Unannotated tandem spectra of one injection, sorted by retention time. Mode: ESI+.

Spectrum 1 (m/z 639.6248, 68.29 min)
**Large (over 15%)** 201.0441, 313.3091, 621.6385
**Small (up to 15%)** 144.9429, 157.9847, 173.1039, 182.0463, 202.1332, 219.1323, 311.2641, 312.3134, 353.2446, 364.3823, 367.2831, 369.3818, 403.3759, 433.2330, 436.4576, 457.4731, 507.3988, 525.5391, 537.4650, 542.9136, 551.3636, 562.4659, 564.9047, 575.7125, 579.4830, 581.4217, 583.4174, 584.1844, 595.5300, 603.9393, 604.8319, 608.5273, 622.5501

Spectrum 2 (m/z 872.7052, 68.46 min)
**Large (over 15%)** 183.9913, 543.4895
**Small (up to 15%)** 185.0502, 351.2409, 352.3447, 463.2776, 504.4040, 521.5464, 544.5385, 573.5613, 577.7075, 589.5599, 590.5113, 599.5884, 608.5396, 615.5953, 616.5751, 617.5341, 618.5604, 643.5536, 644.5647, 645.6782, 671.6027, 672.6573, 687.7843, 731.8445, 771.6865, 811.8275, 812.7581, 813.6972, 814.6927, 829.8071, 836.8184, 853.9686, 854.8845, 855.7326

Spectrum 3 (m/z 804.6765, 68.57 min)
**Large (over 15%)** 184.0033, 521.5590, 522.5749, 533.5087, 547.4904, 605.5902, 786.8405
**Small (up to 15%)** 184.9643, 495.4587, 505.5827, 507.5401, 509.5154, 519.5770, 520.5674, 531.5100, 535.5520, 540.5955, 545.5291, 548.5785, 549.5840, 559.4897, 561.5278, 566.5543, 575.6557, 587.5731, 589.6033, 619.5847, 663.5882, 744.6785, 745.5923, 746.7123, 761.6723, 768.9325, 769.7549, 785.8580, 787.7379

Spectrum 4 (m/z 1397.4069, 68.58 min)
**Large (over 15%)** 237.0786, 238.0789
**Small (up to 15%)** 96.0262, 149.0446, 163.0602, 196.1443, 207.0309, 207.0680, 221.0842, 223.0321, 223.0634, 225.0423, 239.0754, 248.9393, 251.0772, 252.8621, 281.0523, 283.0331, 311.0965, 312.1002, 475.0657, 476.7409, 554.6014, 676.8522, 906.2533, 925.4880

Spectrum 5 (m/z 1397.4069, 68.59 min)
**Large (over 15%)** 1347.8329, 1348.4474
**Small (up to 15%)** 904.4233, 1051.3586, 1052.3108, 1125.3783, 1126.3828, 1334.2954, 1346.0774, 1346.7688

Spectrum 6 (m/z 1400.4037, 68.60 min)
**Large (over 15%)** 237.0787, 238.0795, 239.0750
**Small (up to 15%)** 98.9599, 105.0622, 149.0443, 154.8290, 163.0602, 175.9137, 207.0312, 207.0684, 208.0663, 209.0650, 221.0835, 223.0634, 224.0631, 225.0434, 240.0767, 244.9474, 280.2281, 281.0508, 282.0515, 283.3463, 299.0590, 299.1076, 300.0626, 311.0962, 357.0675, 451.4439, 671.9042, 722.5010, 889.5443, 918.0455, 1108.6484, 1175.4847, 1368.2096

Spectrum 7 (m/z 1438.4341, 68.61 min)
**Large (over 15%)** 553.0952, 563.6696, 577.5581, 589.5947, 602.6521, 793.7085, 837.6056, 838.7261, 845.7106, 849.0386, 849.7697, 850.5321, 851.6675, 863.6033, 864.6898, 865.5046, 875.6130, 877.4624, 893.4904, 931.7729, 1113.9755, 1306.1008, 1377.3921, 1422.2233
**Small (up to 15%)** 561.6948, 575.5219, 629.6296, 835.5078, 856.8871, 862.4575, 878.5397, 879.5828, 935.1299, 1034.2855, 1065.5609, 1379.6685

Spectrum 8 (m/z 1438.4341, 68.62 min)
**Large (over 15%)** 575.5480, 589.6027, 601.7104, 603.5667, 817.6467, 835.7246, 837.5120, 838.5217, 845.6921, 847.5391, 848.3008, 849.5708, 850.5804, 852.4614, 860.0667, 861.6333, 863.5424, 864.4871, 875.5068, 877.6097, 1305.3826, 1378.0809, 1402.3202, 1420.4392
**Small (up to 15%)** 563.6867, 576.6346, 602.4911, 604.7478, 680.6222, 699.6810, 808.6355, 878.5934, 1067.8557, 1226.3667, 1262.1639, 1397.1652

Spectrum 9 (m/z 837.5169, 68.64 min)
**Large (over 15%)** 339.9582, 445.4475, 463.4643, 778.6178
**Small (up to 15%)** 277.2272, 291.1902, 305.2341, 307.2162, 319.3102, 347.3901, 349.3765, 375.3590, 652.6693, 777.6271, 793.5608, 818.6007, 819.8790, 820.6139

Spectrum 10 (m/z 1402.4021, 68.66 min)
**Large (over 15%)** 237.0788, 238.0791, 239.0749
**Small (up to 15%)** 189.8146, 201.9890, 205.9062, 207.0670, 208.0697, 209.7674, 210.0767, 218.8999, 223.0639, 225.0431, 240.0763, 280.8544, 283.7921, 311.1027, 375.7821, 762.3796, 885.6907, 975.9293

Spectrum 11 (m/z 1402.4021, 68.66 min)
**Large (over 15%)** 1352.2970, 1353.3663
**Small (up to 15%)** 851.0532, 1056.3915, 1057.3933, 1129.2023, 1130.2559, 1131.3271, 1351.2190

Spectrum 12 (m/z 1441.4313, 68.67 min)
**Large (over 15%)** 564.6998, 603.7587, 769.8395, 812.4535, 838.4237, 849.9308, 850.7950, 851.5529, 865.5851, 866.6827, 877.6228, 878.5438, 879.8024, 897.6313, 1154.0006, 1168.8912, 1187.7083, 1248.9642, 1255.1235, 1311.5604, 1381.3589, 1423.0729
**Small (up to 15%)** 590.6113, 591.5490, 604.6354, 799.8955, 885.8500, 1150.0371, 1199.9128, 1257.7520, 1271.7977, 1384.6918, 1406.3199, 1412.2252, 1432.8068, 1434.5039

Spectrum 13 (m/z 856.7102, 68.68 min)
**Large (over 15%)** 184.0013
**Small (up to 15%)** 592.5881, 673.7991, 769.4286, 771.7571, 796.8492, 797.7316, 838.0504, 838.9965, 839.8767

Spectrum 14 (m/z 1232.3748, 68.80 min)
**Large (over 15%)** 237.0789, 238.0796
**Small (up to 15%)** 94.9622, 200.9155, 207.0686, 223.0639, 280.8938, 297.7996, 317.0373, 368.3314, 368.8200, 565.4777, 1125.0746

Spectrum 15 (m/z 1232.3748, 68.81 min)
**Large (over 15%)** 281.0465, 295.1275, 311.1373, 312.1424, 325.0124, 341.1038, 355.0677, 356.0743, 371.0890, 385.1702, 429.1288, 430.1018, 445.2479, 446.1799, 459.1843, 503.1304, 504.1436, 533.2087, 534.3297, 608.2986, 681.1251, 682.3349, 755.1550, 756.4745, 830.2598, 903.2307, 904.3508, 978.3293, 1050.6836, 1052.2179, 1126.3765, 1145.1396, 1190.2268, 1201.3796, 1215.2855, 1216.1718

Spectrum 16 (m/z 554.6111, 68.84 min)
**Large (over 15%)** 296.3311, 297.3339, 535.6003, 554.6129
**Small (up to 15%)** 268.2999, 269.3029, 282.3153, 283.3186, 298.3374, 300.3255, 301.3289, 324.3623, 325.3655, 536.6030

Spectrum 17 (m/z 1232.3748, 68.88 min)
**Large (over 15%)** 267.1077, 311.1400, 325.0179, 341.0594, 355.0132, 371.1837, 385.1640, 429.1518, 445.2771, 459.3062, 607.2378, 622.4531, 628.5628, 648.7491, 670.6329, 679.8579, 681.0047, 755.2584, 829.2786, 903.4926, 976.5877, 977.5094, 1051.3934, 1102.1171, 1125.6464, 1147.7201, 1160.3499, 1170.6403, 1172.1803, 1173.3739, 1181.8534, 1196.3273, 1200.1929, 1214.3077, 1215.2207, 1223.0791

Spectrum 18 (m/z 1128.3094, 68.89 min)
**Large (over 15%)** 147.0654, 149.0446, 207.0318, 221.0840, 222.0842, 225.0424, 239.0942, 266.9985, 281.0504, 282.0511, 285.0092, 299.0608, 341.0171, 342.0173, 355.0689, 356.0696, 359.0279, 400.9835, 415.0362, 429.0880
**Small (up to 15%)** 150.0434, 208.0314, 209.0116, 226.0426, 267.9986, 286.0093, 300.0614, 324.9845, 326.9648, 327.9667, 344.9762, 360.0277, 401.9842, 416.0365, 430.0889, 476.0081

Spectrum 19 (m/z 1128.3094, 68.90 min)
**Large (over 15%)** 147.0653, 149.0445, 207.0318, 221.0838, 225.0424, 239.0947, 266.9985, 281.0503, 285.0092, 299.0607, 341.0168, 355.0689, 359.0277, 400.9833, 415.0356, 429.0878
**Small (up to 15%)** 140.0499, 146.1647, 167.0549, 209.0118, 258.0451, 265.0189, 266.1268, 268.9736, 295.1045, 324.9840, 326.9661, 344.9756, 418.9939, 475.0045, 534.9669, 669.9141, 701.0206, 749.0490, 881.1129, 928.2670

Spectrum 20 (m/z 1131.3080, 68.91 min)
**Large (over 15%)** 147.0653, 149.0444, 207.0316, 221.0837, 222.0841, 223.0798, 225.0423, 239.0939, 266.9983, 281.0503, 282.0508, 283.0477, 285.0089, 299.0608, 300.0610, 341.0166, 342.0169, 343.0147, 355.0687, 356.0694, 357.0668, 359.0270, 360.0280, 361.0252, 415.0361
**Small (up to 15%)** 150.0433, 226.0424, 227.0390, 286.0093, 326.9635, 358.0655, 400.9835, 402.9799, 416.0352, 417.0318, 429.0873

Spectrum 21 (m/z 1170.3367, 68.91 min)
**Large (over 15%)** 309.3715, 330.0031, 349.1954, 498.5397, 546.5217, 560.3282, 568.6965, 574.7832, 575.6442, 580.4113, 750.4313, 791.6836, 794.0693, 798.8635, 890.0189, 901.7781, 959.0837, 1001.7427, 1021.0605, 1042.1877, 1087.0559, 1105.8567, 1109.9958, 1111.4563, 1114.1115, 1124.1234, 1137.6661, 1153.3319
**Small (up to 15%)** 425.2637, 1143.5642

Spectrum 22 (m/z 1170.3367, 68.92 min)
**Large (over 15%)** 476.5418, 503.3239, 506.7451, 539.6367, 561.6339, 585.6074, 731.7303, 789.0286, 830.7923, 838.1189, 883.8077, 885.2436, 897.2891, 902.8074, 952.9918, 1038.2920, 1044.0658, 1056.2125, 1066.1648, 1082.2158, 1097.1829, 1108.1442, 1110.1772, 1125.4957, 1152.2523, 1153.2198, 1161.0475
**Small (up to 15%)** 386.0353, 454.3595, 486.8215, 559.5191, 584.6489, 600.7034, 1024.0701, 1029.9835

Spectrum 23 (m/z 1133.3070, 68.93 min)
**Large (over 15%)** 147.0652, 149.0445, 151.0412, 207.0318, 221.0838, 222.0843, 223.0802, 225.0424, 226.0426, 227.0388, 239.0946, 266.9989, 268.9954, 281.0504, 282.0510, 283.0476, 284.0479, 285.0092, 287.0059, 299.0606, 300.0612, 301.0583, 341.0165, 342.0169, 343.0147, 344.0149, 355.0689, 356.0698, 357.0668, 358.0669, 359.0290, 360.0286, 361.0262, 402.9808, 417.0327
**Small (up to 15%)** 267.9990

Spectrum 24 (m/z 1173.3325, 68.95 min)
**Large (over 15%)** 451.1830, 577.4802, 714.2224, 890.2388, 892.8015, 999.9550, 1030.4875, 1155.4502, 1164.4658
**Small (up to 15%)** 901.0952, 958.3828, 1130.1384, 1130.9598, 1146.2252

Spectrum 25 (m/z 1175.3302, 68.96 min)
**Large (over 15%)** 493.3547, 553.7882, 568.2643, 569.5988, 570.3579, 611.5084, 613.8734, 852.9453, 895.8350, 1013.9470, 1090.3240, 1115.7219, 1117.9912, 1119.9199, 1126.3296, 1131.5308, 1157.0768, 1158.1865, 1173.0031
**Small (up to 15%)** 281.0526, 566.6481, 586.9799, 615.6294, 623.7499, 811.7752, 894.2909, 909.7169, 935.0975, 1043.6608, 1071.1766, 1077.3483, 1087.1226, 1088.2186, 1090.9523, 1135.8452, 1148.7382

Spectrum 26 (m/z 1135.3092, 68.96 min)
**Large (over 15%)** 147.0655, 149.0446, 149.0619, 150.0434, 151.0413, 207.0320, 209.0276, 221.0841, 222.0842, 223.0804, 225.0427, 226.0430, 227.0387, 239.0941, 266.9988, 267.9992, 268.9951, 281.0505, 282.0513, 283.0479, 285.0085, 285.0460, 286.0099, 287.0067, 299.0605, 301.0584, 341.0179, 342.0173, 343.0149, 344.0146, 345.0133, 357.0663, 358.0669, 361.0257, 402.9827, 574.3991

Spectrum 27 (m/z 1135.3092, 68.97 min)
**Large (over 15%)** 1135.3160
**Small (up to 15%)** 266.9612, 267.9834, 268.9755, 281.0306, 282.0475, 283.0057, 284.0002, 285.0231, 326.9955, 327.9755, 341.0497, 342.0122, 343.0064, 344.0454, 345.0208, 355.0929, 356.0828, 357.0871, 358.0892, 359.0767, 360.0701, 429.0992, 430.1374, 431.1314, 432.1304, 433.1306, 434.1288, 435.1070, 504.1595, 505.1788, 506.1763, 507.1710, 508.1330, 574.4859, 1118.2511

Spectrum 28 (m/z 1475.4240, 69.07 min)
**Large (over 15%)** 1425.2466, 1426.4176
**Small (up to 15%)** 355.0560, 356.0991, 601.7389, 768.5776, 849.6628, 853.4891, 855.3260, 871.6600, 872.5730, 874.6002, 875.7052, 879.5681, 880.6599, 881.7336, 882.6090, 897.6229, 898.9489, 899.6230, 900.5997, 1128.3530, 1130.5203, 1202.6434, 1203.6560, 1204.4921, 1278.5103, 1412.3710, 1416.7985, 1427.2639, 1456.4407, 1457.1135

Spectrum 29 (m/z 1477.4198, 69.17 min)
**Large (over 15%)** 601.6121, 602.6422, 603.6573, 874.5073, 875.4946, 876.5687, 877.6001, 1427.5685, 1428.4312
**Small (up to 15%)** 856.4996, 873.6067, 878.4009, 899.6166, 900.5995, 901.5754, 902.7401, 1203.4364, 1205.5021, 1459.5457

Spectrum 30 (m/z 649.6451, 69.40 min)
**Large (over 15%)** 127.0142, 141.0203, 155.0426, 169.0704, 183.1146, 197.0816, 211.1449, 225.1481, 239.1725, 253.2818, 267.2054, 281.2756, 297.2688, 337.3521, 375.3961, 393.3871
**Small (up to 15%)** 137.0260, 151.0486, 165.0797, 193.1440, 221.1911, 249.2086, 257.1748, 263.3031, 277.3168, 295.2454, 313.2759, 339.2835, 347.4199, 351.4045, 365.3929, 425.4370, 575.4333, 593.4944, 630.9948, 631.6599

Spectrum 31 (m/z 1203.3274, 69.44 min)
**Large (over 15%)** 147.0655, 149.0445, 207.0322, 221.0838, 222.0851, 225.0423, 239.0954, 266.9986, 281.0504, 282.0503, 285.0079, 299.0609, 341.0168, 342.0162, 343.0146, 355.0685, 356.0699, 359.0266
**Small (up to 15%)** 223.0807, 226.0413, 227.0384, 283.0465, 286.0095, 300.0593, 301.0586, 344.9740, 357.0671, 361.0271, 400.9805, 402.9863, 415.0336, 416.0356, 417.0341, 429.0866, 476.9680, 658.5778

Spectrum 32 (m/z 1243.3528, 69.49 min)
**Large (over 15%)** 627.5666, 641.7056, 682.8028, 697.7787, 698.6371, 960.6160, 1082.0514, 1143.2018, 1162.2927, 1217.8977, 1226.6477
**Small (up to 15%)** 618.2349, 651.6305, 1184.3730, 1233.5085

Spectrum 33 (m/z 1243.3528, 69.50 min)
**Large (over 15%)** 391.4221, 493.4572, 519.6299, 564.5163, 574.3633, 576.8024, 606.7849, 616.5370, 626.5854, 632.8854, 634.6367, 636.8307, 651.6323, 655.6254, 658.6561, 713.8426, 714.8538, 782.9382, 850.6964, 856.9178, 905.1707, 920.6955, 966.8536, 975.9000, 1037.9132, 1111.1847, 1150.4414, 1161.0089, 1180.3090, 1183.5002, 1194.2141, 1195.9640, 1206.8590, 1208.1799, 1225.3771, 1226.0608

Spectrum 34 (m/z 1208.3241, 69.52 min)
**Large (over 15%)** 431.1300, 1208.3362
**Small (up to 15%)** 267.0529, 268.0468, 281.0289, 282.0329, 283.0251, 284.0576, 285.0795, 299.1313, 327.0062, 329.0733, 341.1324, 342.0535, 343.0398, 344.0239, 345.1325, 355.1102, 356.0801, 357.0852, 358.0593, 359.0838, 429.0945, 430.1393, 432.1258, 433.1447, 434.1650, 503.1590, 504.2077, 505.1638, 506.1522, 507.1586, 508.2614, 1175.1398, 1190.6660, 1191.4078

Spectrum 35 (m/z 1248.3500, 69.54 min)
**Large (over 15%)** 624.6848, 645.8192, 667.8144, 683.2921, 740.6664, 961.1930, 962.1132, 964.0047, 977.3257, 991.9017, 994.5309, 1039.4043, 1087.8705, 1120.4744, 1125.0881, 1194.2223, 1195.4509, 1198.8890, 1199.6447, 1212.9391, 1215.4490, 1217.2792, 1219.8467, 1221.2777, 1230.1376, 1231.1975, 1238.7292
**Small (up to 15%)** 515.8594, 517.5934, 641.7869, 642.4406, 688.4491, 767.6859, 918.6741, 1189.1077

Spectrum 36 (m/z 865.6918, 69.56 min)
**Large (over 15%)** 197.0805, 865.6967
**Small (up to 15%)** 95.0851, 109.1007, 121.1001, 123.1167, 135.1166, 146.9806, 149.1323, 150.1360, 161.1319, 163.1473, 184.0727, 191.1790, 198.0838, 199.0860, 211.0968, 217.1950, 681.6255, 682.6483, 806.6398, 833.6666, 834.6788

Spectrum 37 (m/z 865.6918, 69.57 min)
**Large (over 15%)** 196.9893, 198.0149, 669.7598, 783.6615, 806.6995, 833.7106, 834.8568, 847.7602
**Small (up to 15%)** 199.0777, 237.1336, 491.5317, 544.5898, 578.5024, 605.4996, 613.6967, 654.7233, 655.7260, 667.7118, 668.7181, 672.6260, 673.6320, 680.8651, 681.7726, 714.7814, 715.5908, 741.7119, 755.7405, 769.6729, 780.6307, 781.7509, 782.7088, 805.6446, 809.7695, 822.7852, 823.6917, 837.7432

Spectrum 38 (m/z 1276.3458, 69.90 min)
**Large (over 15%)** 147.0653, 149.0445, 207.0319, 221.0839, 222.0843, 225.0422, 239.0950, 266.9987, 281.0503, 282.0508, 285.0086, 299.0609, 326.9652, 341.0170, 342.0171, 355.0688, 356.0694, 359.0278, 400.9834, 415.0364
**Small (up to 15%)** 150.0432, 208.0336, 209.0110, 226.0415, 265.0195, 267.9990, 286.0088, 295.1046, 300.0628, 324.9860, 327.9643, 344.9755, 360.0284, 401.9837, 416.0363, 429.0874

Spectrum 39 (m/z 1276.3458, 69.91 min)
**Large (over 15%)** 147.0653, 149.0445, 207.0316, 221.0838, 225.0422, 239.0948, 266.9984, 281.0502, 285.0085, 299.0608, 326.9646, 341.0168, 355.0687, 359.0275, 400.9833, 415.0364
**Small (up to 15%)** 152.9072, 209.0115, 265.0175, 268.9790, 283.0319, 295.1050, 324.9864, 344.9750, 418.9949, 420.2885, 429.0876, 438.4139, 460.9520, 475.0024, 481.2817, 481.3057, 630.9431, 699.8524, 894.1132, 1074.8425

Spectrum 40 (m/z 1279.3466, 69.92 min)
**Large (over 15%)** 281.0328, 282.0313, 283.0333, 341.0398, 342.0228, 343.0400, 355.0885, 356.0970, 357.0945, 358.0787, 429.1177, 430.1251, 431.1159, 432.1232, 503.1481, 504.1705, 505.1517, 506.2167
**Small (up to 15%)** 266.9790, 268.0457, 299.1093, 325.0143, 326.0009, 326.9847, 327.9713, 344.0185, 359.0890, 369.1437, 415.0659, 416.0848, 417.0636, 578.1735, 579.2076, 1246.4065, 1262.3506, 1279.3346

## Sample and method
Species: Homo sapiens
Mass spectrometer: LTQ Orbitrap Velos
Method: lipidomics, positive mode
Treatment: MERS-CoV delta35 mutant infection
Time: 3 hours
Material: Calu-3 2B4 cells
Project: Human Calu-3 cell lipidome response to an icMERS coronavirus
